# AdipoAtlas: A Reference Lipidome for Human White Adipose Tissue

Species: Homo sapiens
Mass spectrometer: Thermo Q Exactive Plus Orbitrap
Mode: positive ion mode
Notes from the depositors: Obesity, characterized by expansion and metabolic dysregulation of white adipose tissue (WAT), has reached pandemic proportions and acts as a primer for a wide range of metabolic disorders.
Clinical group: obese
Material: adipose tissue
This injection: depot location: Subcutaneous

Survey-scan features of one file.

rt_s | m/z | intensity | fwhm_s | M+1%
144 | 592.390 | 2.9e5 | 6 | -
145 | 441.282 | 4.6e5 | 6 | 32
145 | 393.246 | 2.3e5 | 5 | 58
145 | 436.327 | 1.7e6 | 6 | 23
145 | 555.364 | 3.5e5 | 5 | -
145 | 202.107 | 3.5e5 | 6 | -
145 | 364.225 | 2.6e5 | 7 | -
145 | 594.396 | 2.2e5 | 9 | -
146 | 278.186 | 1.7e6 | 6 | 30
146 | 377.233 | 1.5e6 | 8 | 33
146 | 183.102 | 9.6e5 | 6 | 13
146 | 558.385 | 8.3e5 | 6 | 67
146 | 869.093 | 5.1e5 | 10 | -
146 | 564.383 | 3.3e5 | 5 | -
146 | 551.395 | 2.7e5 | 6 | -
146 | 435.257 | 2.5e5 | 7 | 50
146 | 165.091 | 2.2e5 | 7 | -
146 | 565.374 | 2.4e6 | 32 | 56
146 | 601.403 | 1.1e6 | 21 | 65
146 | 832.563 | 1.1e6 | 21 | 110
146 | 579.390 | 8.9e5 | 26 | 56
146 | 150.113 | 5.4e5 | 8 | -
146 | 316.016 | 2.5e5 | 5 | -
146 | 263.180 | 2.3e5 | 5 | -
147 | 154.098 | 2.4e6 | 23 | 11
147 | 600.395 | 1.3e6 | 6 | 67
147 | 578.338 | 6.9e5 | 34 | 33
147 | 579.427 | 6.7e5 | 4 | 56
147 | 568.387 | 6.2e5 | 4 | 69
147 | 315.615 | 5.9e5 | 3 | -
147 | 556.369 | 5.4e5 | 6 | 46
147 | 394.267 | 4.6e5 | 6 | 66
147 | 615.419 | 4.5e5 | 17 | 29
147 | 161.082 | 4.4e5 | 6 | -
147 | 882.607 | 4.1e5 | 8 | 90
147 | 368.720 | 3.8e5 | 6 | 32
147 | 585.072 | 3.1e5 | 7 | -
147 | 406.236 | 2.9e5 | 9 | -
147 | 551.359 | 2.4e5 | 13 | -
148 | 431.198 | 1.5e6 | 4 | 36
